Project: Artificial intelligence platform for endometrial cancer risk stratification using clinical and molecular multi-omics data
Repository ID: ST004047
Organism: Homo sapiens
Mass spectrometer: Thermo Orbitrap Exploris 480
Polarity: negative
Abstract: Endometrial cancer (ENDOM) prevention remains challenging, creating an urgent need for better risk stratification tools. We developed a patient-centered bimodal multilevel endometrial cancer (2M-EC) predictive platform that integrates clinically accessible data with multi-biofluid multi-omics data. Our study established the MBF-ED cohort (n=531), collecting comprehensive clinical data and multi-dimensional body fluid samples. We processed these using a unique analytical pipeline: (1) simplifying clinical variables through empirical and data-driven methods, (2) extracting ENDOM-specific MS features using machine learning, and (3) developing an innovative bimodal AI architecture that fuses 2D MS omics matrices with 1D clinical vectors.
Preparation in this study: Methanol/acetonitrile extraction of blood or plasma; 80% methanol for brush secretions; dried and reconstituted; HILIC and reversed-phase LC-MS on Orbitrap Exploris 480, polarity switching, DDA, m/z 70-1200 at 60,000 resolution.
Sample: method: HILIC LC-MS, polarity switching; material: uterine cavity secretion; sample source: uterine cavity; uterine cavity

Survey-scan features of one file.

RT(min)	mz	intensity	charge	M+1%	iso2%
5.71	411.131	6.2e5	-	-	-
5.71	315.135	6.1e5	-	-	-
5.71	256.094	6.1e5	-	-	-
5.71	153.067	4.6e5	-	-	-
5.71	287.089	3.8e5	-	-	-
5.72	461.081	6.5e5	-	-	-
5.72	100.934	4.1e5	-	-	-
5.72	322.114	4.0e5	-	-	-
5.73	306.040	2.4e6	1	10	4
5.73	204.009	1.5e6	1	7	-
5.73	225.990	1.5e6	-	-	-
5.73	504.087	1.2e6	1	22	-
5.73	551.071	1.2e6	1	16	9
5.73	197.057	9.6e5	-	-	-
5.73	278.125	7.9e5	-	-	-
5.73	286.023	6.2e5	-	-	-
5.73	529.089	5.8e5	-	-	-
5.73	295.024	4.3e5	-	-	-
5.73	158.082	4.3e5	-	-	-
5.73	179.046	4.0e5	-	-	-
5.73	272.045	3.6e5	-	-	-
5.74	116.929	2.1e6	-	-	-
5.74	221.035	2.0e6	1	6	5
5.74	247.014	2.0e6	1	7	7
5.74	98.025	6.4e5	-	-	-
5.74	178.029	4.5e5	-	-	-
5.74	378.050	4.0e5	-	-	-
5.75	207.051	1.8e6	1	8	-
5.75	405.055	6.3e5	-	-	-
5.75	370.162	3.7e5	-	-	-
5.76	102.056	3.8e6	-	-	-
5.76	191.056	8.8e5	-	-	-
5.76	149.046	6.8e5	-	-	-
5.77	103.040	1.7e6	-	-	-
5.77	125.018	1.4e6	-	-	-
5.77	102.020	8.9e5	-	-	-
5.77	98.007	3.9e5	-	-	-
5.78	124.008	3.1e6	-	-	-
5.78	205.083	3.8e5	-	-	-
5.79	141.017	2.2e6	-	-	-
5.79	232.083	1.1e6	-	-	-
5.79	235.022	5.6e5	-	-	-
5.79	514.673	4.6e5	2	38	-
5.79	319.097	4.1e5	-	-	-
5.81	518.102	4.1e6	1	21	8
5.81	158.010	3.3e6	1	5	-
5.81	115.004	1.5e6	1	5	-
5.81	114.020	1.0e6	-	-	-
5.81	540.084	5.7e5	1	31	-
5.82	415.184	1.4e6	1	24	-
5.82	185.020	4.5e5	-	-	-
5.83	187.098	2.3e6	1	10	-
5.83	279.099	7.8e5	1	26	-
5.84	378.104	4.9e6	1	15	4
5.84	327.087	1.2e6	1	10	-
5.84	207.045	6.0e5	-	-	-
5.84	289.050	4.4e5	-	-	-
5.85	141.017	2.3e6	-	-	-
5.85	194.906	5.6e5	-	-	-
5.85	395.205	4.3e5	1	20	-
5.86	345.109	2.9e6	1	18	-
5.86	257.130	2.2e6	1	18	-
5.86	377.136	2.1e6	1	22	5
5.86	241.012	1.0e6	-	-	-
5.86	572.115	6.9e5	1	20	-
5.86	370.058	5.1e5	-	-	-
5.86	599.305	5.0e5	1	28	-
5.86	230.013	4.2e5	-	-	-
5.86	462.093	3.6e5	-	-	-
5.87	224.057	2.0e6	1	14	-
5.87	321.083	2.0e6	-	-	-
5.87	359.125	1.4e6	1	21	-
5.87	336.060	1.4e6	-	-	-
5.87	190.037	3.8e5	-	-	-
5.87	307.067	3.6e5	-	-	-
5.88	312.002	8.9e5	-	-	-
5.89	103.040	1.6e6	-	-	-
5.91	290.020	5.2e6	1	7	4
5.91	193.036	1.2e6	1	10	-
5.91	247.014	9.8e5	-	-	-
5.91	236.078	7.5e5	-	-	-
5.91	122.000	5.0e5	-	-	-
5.91	145.062	4.9e5	-	-	-
5.91	272.994	4.1e5	-	-	-
5.92	225.099	3.7e5	-	-	-
5.93	365.932	8.2e5	-	-	-
5.93	152.002	7.2e5	-	-	-
5.93	195.992	6.0e5	-	-	-
5.93	216.051	4.3e5	-	-	-
5.94	327.976	4.0e6	1	8	10
5.94	73.030	8.1e5	-	-	-
5.94	425.953	3.9e5	-	-	-
5.95	128.035	8.5e5	-	-	-
5.95	236.861	8.3e5	-	-	-
5.95	213.017	6.2e5	-	-	-
5.95	177.041	6.0e5	-	-	-
5.95	165.019	4.3e5	-	-	-
5.96	233.948	1.9e6	-	-	-
5.96	271.904	5.7e5	-	-	-
5.96	521.102	5.1e5	1	20	-
5.96	334.838	4.6e5	-	-	-
5.97	350.870	8.9e5	-	-	-
5.98	147.030	4.1e5	-	-	-
5.98	328.044	3.9e5	-	-	-
5.99	114.980	7.7e5	-	-	-
5.99	563.281	5.4e5	2	68	-
6.00	75.009	1.8e6	-	-	-
6.00	644.800	8.5e5	-	-	-
6.00	184.098	6.6e5	-	-	-
6.00	546.824	6.5e5	-	-	-
6.00	505.193	5.8e5	-	-	-
6.00	726.746	4.7e5	1	26	44
6.02	103.040	1.4e6	-	-	-
6.02	840.754	1.1e6	1	26	69
6.02	119.017	7.9e5	-	-	-
6.02	824.723	6.0e5	1	36	77
6.02	238.093	5.8e5	-	-	-
6.02	539.270	5.0e5	2	65	-
6.02	646.799	4.8e5	-	-	-
6.03	392.880	5.3e6	1	8	30
6.03	686.811	4.9e6	1	17	51
6.03	588.834	4.5e6	1	13	49
6.03	294.903	4.2e6	1	7	22
6.03	408.911	3.2e6	1	8	26
6.03	126.905	2.7e6	-	-	-
6.03	784.788	2.6e6	1	20	61
6.03	506.888	2.5e6	1	12	36
6.03	141.017	2.5e6	-	-	-
6.03	310.934	2.1e6	-	-	-
6.03	124.007	1.8e6	-	-	-
6.03	879.894	1.7e6	1	26	-
6.03	604.866	1.5e6	1	15	46
6.03	882.766	1.1e6	1	24	77
6.03	646.875	1.0e6	-	-	-
6.03	503.196	9.0e5	-	-	-
6.03	985.547	8.1e5	1	58	-
6.03	558.249	7.2e5	2	57	-
6.03	690.808	5.7e5	-	-	-
6.03	938.731	5.2e5	1	21	77
6.03	980.741	5.1e5	-	-	-
6.03	132.946	4.9e5	-	-	-
6.03	648.877	4.8e5	-	-	-
6.03	922.701	4.7e5	1	38	88
6.03	744.853	4.0e5	-	-	-
6.03	266.089	3.9e5	-	-	-
6.04	254.968	4.3e6	1	6	13
6.04	490.857	2.5e6	1	12	39
6.04	548.899	2.1e6	1	15	35
6.04	142.975	1.1e6	-	-	-
6.04	742.777	9.7e5	1	19	66
6.04	113.024	8.4e5	-	-	-
6.04	369.276	5.4e5	-	-	-
6.04	840.401	4.6e5	2	78	-
6.04	788.786	4.4e5	-	-	-
6.04	982.738	4.1e5	-	-	-
6.05	108.012	1.9e6	-	-	-
6.05	579.991	1.2e6	-	-	-
6.05	482.014	1.1e6	1	17	19
6.05	79.957	1.0e6	-	-	-
6.05	324.016	9.8e5	-	-	-
6.05	80.965	7.0e5	-	-	-
6.05	677.968	7.0e5	1	30	45
6.05	215.974	5.3e5	-	-	-
6.05	312.932	4.8e5	-	-	-
6.05	615.326	4.2e5	1	38	-
6.06	235.016	5.3e5	-	-	-
6.06	205.990	5.1e5	-	-	-
6.06	813.815	4.6e5	-	-	-
6.06	810.340	3.5e5	-	-	-
6.07	130.051	2.2e6	-	-	-
6.07	381.972	1.3e6	-	-	-
6.07	479.948	1.1e6	1	16	38
6.07	715.837	9.4e5	1	19	60
6.07	617.861	8.7e5	-	-	-
6.07	383.120	7.3e5	1	24	-
6.07	413.064	6.7e5	-	-	-
6.07	437.938	6.4e5	-	-	-
6.07	819.873	6.2e5	-	-	-
6.07	228.028	5.7e5	-	-	-
6.07	535.915	4.8e5	-	-	-
6.07	577.925	4.5e5	-	-	-
6.07	136.007	4.4e5	-	-	-
6.07	559.058	4.4e5	-	-	-
6.07	257.055	3.6e5	-	-	-
6.07	181.072	3.6e5	-	-	-
6.08	233.984	1.8e6	-	-	-
6.08	108.012	1.8e6	-	-	-
6.08	203.974	9.5e5	-	-	-
6.08	79.957	8.8e5	-	-	-
6.08	323.930	5.3e5	-	-	-
6.08	283.994	5.2e5	-	-	-
6.08	519.884	4.5e5	-	-	-
6.08	170.043	4.1e5	-	-	-
6.11	221.031	6.2e5	-	-	-
6.12	182.970	1.7e6	-	-	-
6.12	280.947	9.1e5	-	-	-
6.12	421.907	7.8e5	-	-	-
6.12	284.995	3.9e5	-	-	-
6.13	74.025	5.3e6	-	-	-
6.13	101.024	1.2e6	-	-	-
